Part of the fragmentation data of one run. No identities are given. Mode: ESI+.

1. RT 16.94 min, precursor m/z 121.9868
strong (>30%): 57.934
medium (5-30%): 59.940 94.064 107.971
weak (<5%): 79.054

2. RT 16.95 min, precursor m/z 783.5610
strong (>30%): 184.073 185.076
medium (5-30%): 86.096 124.999 186.077
weak (<5%): 87.099

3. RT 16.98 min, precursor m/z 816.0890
strong (>30%): 184.073
medium (5-30%): 86.096 124.999 185.076 186.077

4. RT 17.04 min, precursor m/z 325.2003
strong (>30%): 325.200
medium (5-30%): 77.008 79.053 93.036 107.085 185.065
weak (<5%): 67.054 81.069 105.069 203.075 225.097

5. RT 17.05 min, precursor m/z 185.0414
strong (>30%): 87.099 124.999 126.003
medium (5-30%): 60.080 61.084 72.076 98.984 105.110

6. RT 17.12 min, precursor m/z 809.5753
strong (>30%): 184.073 185.076
medium (5-30%): 86.096 87.099 124.999 186.077
weak (<5%): 60.080

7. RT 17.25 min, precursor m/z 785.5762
strong (>30%): 184.073 185.076
medium (5-30%): 86.096 124.999 186.077
weak (<5%): 60.080 87.099

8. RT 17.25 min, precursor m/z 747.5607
strong (>30%): 184.073 185.076
medium (5-30%): 86.096 124.999 146.981 186.077
weak (<5%): 60.080 87.099

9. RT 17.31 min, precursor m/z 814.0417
strong (>30%): 86.096 184.073
medium (5-30%): 124.999
weak (<5%): 71.072 104.106 502.329

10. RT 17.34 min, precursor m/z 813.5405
strong (>30%): 184.073
medium (5-30%): 86.096 124.999 475.211
weak (<5%): 71.073 104.106 502.327

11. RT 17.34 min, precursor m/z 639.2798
strong (>30%): 136.931 154.941 172.952 210.967 228.978 316.994 335.004 477.228 639.280
medium (5-30%): 190.962 192.957 237.028 238.962 246.989 298.983 341.236 373.020 391.031 403.193 421.202 459.219 495.238

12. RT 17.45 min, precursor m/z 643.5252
strong (>30%): 643.525
medium (5-30%): 57.033 57.070 67.054 81.069 86.096 95.085 104.106 109.101 184.073 262.252 264.268 339.289 361.270 431.658
weak (<5%): 55.054 90.895 214.959 341.254 377.219 481.213

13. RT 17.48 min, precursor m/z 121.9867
strong (>30%): 57.934
medium (5-30%): 59.940 107.971
weak (<5%): 94.064

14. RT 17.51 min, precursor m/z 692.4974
strong (>30%): 146.981 568.504
medium (5-30%): 308.293 528.512 692.496

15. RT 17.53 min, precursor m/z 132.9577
strong (>30%): 68.982 86.992 105.003
medium (5-30%): 56.942 91.023 101.008 104.907 119.018 123.013

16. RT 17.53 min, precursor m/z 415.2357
strong (>30%): 73.046 91.057 313.204 331.214 344.975
medium (5-30%): 56.964 86.096 151.074 295.194 327.221 345.975
weak (<5%): 69.069 131.000 345.024

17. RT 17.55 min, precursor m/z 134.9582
strong (>30%): 56.964 70.980 88.990
medium (5-30%): 84.959 107.000
weak (<5%): 58.942

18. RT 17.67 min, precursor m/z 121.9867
strong (>30%): 57.934
medium (5-30%): 59.940 94.064 107.971

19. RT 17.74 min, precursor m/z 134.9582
strong (>30%): 56.964 70.980 84.959 88.990
medium (5-30%): 58.942 79.054 102.969 107.000
weak (<5%): 95.048

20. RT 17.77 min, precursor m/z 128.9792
strong (>30%): 64.927
medium (5-30%): 71.068 101.078 114.963
weak (<5%): 55.054 57.033 70.065

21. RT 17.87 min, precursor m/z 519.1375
strong (>30%): 167.055 299.061
medium (5-30%): 73.046 91.057 149.044 225.042 239.094 262.252 280.263 281.051 283.029 344.976 359.028 415.036 500.482
weak (<5%): 95.085 223.062 501.478

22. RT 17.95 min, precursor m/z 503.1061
strong (>30%): 91.057 149.044 167.055 299.060 344.975
medium (5-30%): 73.046 239.094 264.267 280.262 281.051 283.030 359.027 415.034
weak (<5%): 326.966

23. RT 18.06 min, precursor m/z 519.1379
strong (>30%): 167.054 299.061
medium (5-30%): 73.046 91.057 149.044 225.042 239.094 280.262 281.050 283.029 344.975 359.027 415.035
weak (<5%): 223.063 262.252

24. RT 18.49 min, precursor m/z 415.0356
strong (>30%): 73.046 91.057 344.975
medium (5-30%): 295.194 313.204 326.966 331.214 415.036

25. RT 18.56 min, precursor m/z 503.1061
strong (>30%): 91.057 149.044 167.055 299.061 344.976
medium (5-30%): 73.046 239.094 281.051 283.030 359.028 415.035
weak (<5%): 221.083 264.269

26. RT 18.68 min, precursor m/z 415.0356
strong (>30%): 73.046 91.057 313.204 344.975
medium (5-30%): 295.194 326.967 331.214 415.035

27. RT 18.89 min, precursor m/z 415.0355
strong (>30%): 73.046 91.056 344.975
medium (5-30%): 313.203 326.966 331.213 415.035
weak (<5%): 295.191

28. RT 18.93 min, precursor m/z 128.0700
strong (>30%): 70.065 82.064 100.075 128.070
medium (5-30%): 53.038 54.033 55.017 55.054 56.049 57.044 65.038 67.041 68.049 80.049 84.080 86.059 110.059
weak (<5%): 54.042 56.021 58.065 71.049 83.072

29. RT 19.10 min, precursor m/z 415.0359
strong (>30%): 73.046 91.056 344.975
medium (5-30%): 295.195 313.203 326.966 331.214 415.035

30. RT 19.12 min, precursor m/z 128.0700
strong (>30%): 70.065 82.064 100.075 128.070
medium (5-30%): 53.038 54.033 55.017 55.054 56.049 57.044 58.065 65.038 67.041 68.049 80.049 83.072 84.080 86.059 110.059
weak (<5%): 54.042 56.021 71.049

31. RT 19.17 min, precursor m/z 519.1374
strong (>30%): 167.054 299.060
medium (5-30%): 73.046 91.057 149.044 225.042 239.094 281.050 283.029 344.975 359.027 415.036
weak (<5%): 223.062

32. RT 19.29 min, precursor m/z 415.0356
strong (>30%): 73.046 91.057 344.975
medium (5-30%): 313.203 326.965 331.213 415.035

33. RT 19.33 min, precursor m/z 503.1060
strong (>30%): 91.057 149.044 167.055 299.061 344.975
medium (5-30%): 73.046 239.094 281.051 283.029 359.027 415.035

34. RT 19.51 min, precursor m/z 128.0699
strong (>30%): 70.065 82.064 100.075 128.070
medium (5-30%): 53.038 54.033 54.042 55.017 55.054 56.049 57.044 65.038 67.041 68.049 80.049 86.059 110.059
weak (<5%): 56.021 58.065 71.049 83.072 84.080

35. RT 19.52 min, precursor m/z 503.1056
strong (>30%): 91.057 149.044 167.055 299.060 344.974
medium (5-30%): 73.046 239.094 281.050 283.029 359.026 415.034

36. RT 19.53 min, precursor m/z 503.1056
strong (>30%): 73.046 91.057 149.044 167.054 299.061 300.061
medium (5-30%): 92.056 150.044 168.055 239.094 240.093 281.049 282.052 284.028 344.976 345.975 360.027 416.035
weak (<5%): 74.046 74.050

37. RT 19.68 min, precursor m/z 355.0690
strong (>30%): 73.046 91.057 286.009
medium (5-30%): 72.080 74.046 74.050 92.056 268.977 269.977 285.008 311.293
weak (<5%): 90.091 304.021

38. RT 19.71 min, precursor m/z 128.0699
strong (>30%): 70.065 82.064 100.075 128.070
medium (5-30%): 53.038 54.033 55.017 55.054 56.049 57.044 58.065 65.038 67.041 68.049 80.049 83.072 84.080 86.059 110.059
weak (<5%): 54.042 56.021

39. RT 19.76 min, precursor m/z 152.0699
strong (>30%): 79.054 80.049 96.080 106.064 108.044 110.059 124.075 134.059 152.070
medium (5-30%): 55.054 55.934 65.038 67.054 68.049 82.064 94.065 95.049 95.060 96.044 107.048 109.051 124.038

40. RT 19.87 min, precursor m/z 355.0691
strong (>30%): 73.046 91.057 286.009
medium (5-30%): 72.080 74.046 74.050 92.056 269.978 285.008 304.019 311.293
weak (<5%): 268.979

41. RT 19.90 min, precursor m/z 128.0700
strong (>30%): 70.065 82.064 100.075 128.070
medium (5-30%): 53.038 54.033 55.017 55.054 56.049 57.044 58.065 65.038 67.041 68.049 80.049 83.072 84.080 86.059 110.059
weak (<5%): 54.042 71.049

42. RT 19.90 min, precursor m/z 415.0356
strong (>30%): 73.046 91.057 344.975
medium (5-30%): 313.203 326.966 331.214 415.036

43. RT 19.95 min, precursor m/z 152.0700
strong (>30%): 55.934 79.054 80.049 82.064 106.064 108.043 110.059 124.075 134.059 152.070
medium (5-30%): 55.054 65.038 67.054 68.049 95.048 95.060 96.044 96.080 101.949 106.003 107.048 124.038

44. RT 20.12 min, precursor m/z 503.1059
strong (>30%): 73.046 91.057 149.044 167.055 299.060 344.975
medium (5-30%): 239.094 281.051 283.029 359.026 415.034

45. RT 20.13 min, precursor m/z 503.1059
strong (>30%): 73.046 91.057 149.044 167.055 168.055 299.061 300.061 345.976
medium (5-30%): 74.046 150.044 222.087 239.094 240.096 281.051 282.052 283.030 284.031 344.976 359.026 360.027 416.035
weak (<5%): 136.105

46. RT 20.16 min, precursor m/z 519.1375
strong (>30%): 167.054 299.061
medium (5-30%): 73.046 91.057 149.044 225.042 239.094 281.051 283.029 344.975 359.027 415.036
weak (<5%): 223.063

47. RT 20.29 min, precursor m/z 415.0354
strong (>30%): 73.046 91.057 344.975
medium (5-30%): 313.204 326.967 331.213 415.035

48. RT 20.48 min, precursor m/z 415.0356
strong (>30%): 73.046 91.057 344.975
medium (5-30%): 313.203 326.965 331.215 415.035

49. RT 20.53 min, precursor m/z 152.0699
strong (>30%): 79.054 80.049 96.080 106.064 108.044 110.059 124.075 134.059 152.070
medium (5-30%): 53.038 55.934 65.038 67.054 68.049 82.064 93.057 94.065 95.048 95.060 96.044 107.048 124.038

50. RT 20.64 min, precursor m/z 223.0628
strong (>30%): 209.011
medium (5-30%): 73.046 91.057 191.001 192.963 207.032 223.063
weak (<5%): 69.070 81.069 84.959

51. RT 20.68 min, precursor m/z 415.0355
strong (>30%): 73.046 91.057 344.975
medium (5-30%): 313.204 326.966 331.214 415.035

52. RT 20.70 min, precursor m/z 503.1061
strong (>30%): 149.044 167.055 299.060 344.975
medium (5-30%): 73.046 91.057 239.094 281.051 283.030 359.027 415.035

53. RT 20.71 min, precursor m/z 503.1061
strong (>30%): 73.046 91.057 149.044 167.055 299.061 300.061 345.975
medium (5-30%): 107.966 150.044 168.055 238.014 239.094 240.096 265.270 281.050 282.052 283.030 284.029 344.974 359.033 360.028 416.036

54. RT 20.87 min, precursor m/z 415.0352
strong (>30%): 73.046 91.057 344.975
medium (5-30%): 313.204 326.965 331.214 415.035

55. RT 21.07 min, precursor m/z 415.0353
strong (>30%): 73.046 91.056 344.975
medium (5-30%): 313.204 326.965 331.214 415.036
weak (<5%): 295.193

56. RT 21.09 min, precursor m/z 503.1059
strong (>30%): 73.046 91.057 149.044 167.055 299.061 300.061
medium (5-30%): 74.046 107.966 150.044 168.055 239.094 240.094 281.049 282.050 284.028 344.976 345.975 359.026 360.028 416.036
weak (<5%): 222.791

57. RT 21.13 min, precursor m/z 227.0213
strong (>30%): 55.054 166.945 210.990 227.020
medium (5-30%): 56.964 57.069 67.054 69.069 71.049 79.053 81.069 83.085 84.959 93.069 95.085 97.100 107.085 171.079 184.955 192.979 209.009 211.009

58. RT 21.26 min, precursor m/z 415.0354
strong (>30%): 73.046 91.057 344.975
medium (5-30%): 313.204 326.967 331.214 415.036

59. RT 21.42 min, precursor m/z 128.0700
strong (>30%): 70.065 82.064 100.075 128.070
medium (5-30%): 53.038 54.033 55.017 55.054 57.044 58.065 65.038 67.041 68.049 71.049 80.049 83.072 86.059 110.059
weak (<5%): 54.042 56.049 84.080

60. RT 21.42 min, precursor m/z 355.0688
strong (>30%): 73.046 91.057 286.009
medium (5-30%): 72.080 74.046 74.050 92.056 268.976 269.977 285.009 311.294
weak (<5%): 90.090

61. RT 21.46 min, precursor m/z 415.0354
strong (>30%): 73.046 91.057 344.975
medium (5-30%): 313.204 326.966 331.214 415.036

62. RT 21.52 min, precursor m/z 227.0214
strong (>30%): 210.990 227.020
medium (5-30%): 55.054 56.965 57.070 67.054 69.069 81.069 83.085 84.959 157.100 166.946 184.956 192.981 194.939 209.011 211.010

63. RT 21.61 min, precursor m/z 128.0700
strong (>30%): 70.065 82.064 100.075 128.070
medium (5-30%): 53.038 54.033 55.017 55.054 56.049 57.044 65.038 67.041 68.049 80.049 84.080 86.059 110.059
weak (<5%): 54.042 56.021 58.065 71.049

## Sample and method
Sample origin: Homo sapiens
MS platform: Orbitrap Fusion Lumos
Material: plasma (NIST RM 8231 suite)
Group: suite 1 material C
Extract: cold ethanol protein precipitation
Method: C18 HSS T3, positive mode
Data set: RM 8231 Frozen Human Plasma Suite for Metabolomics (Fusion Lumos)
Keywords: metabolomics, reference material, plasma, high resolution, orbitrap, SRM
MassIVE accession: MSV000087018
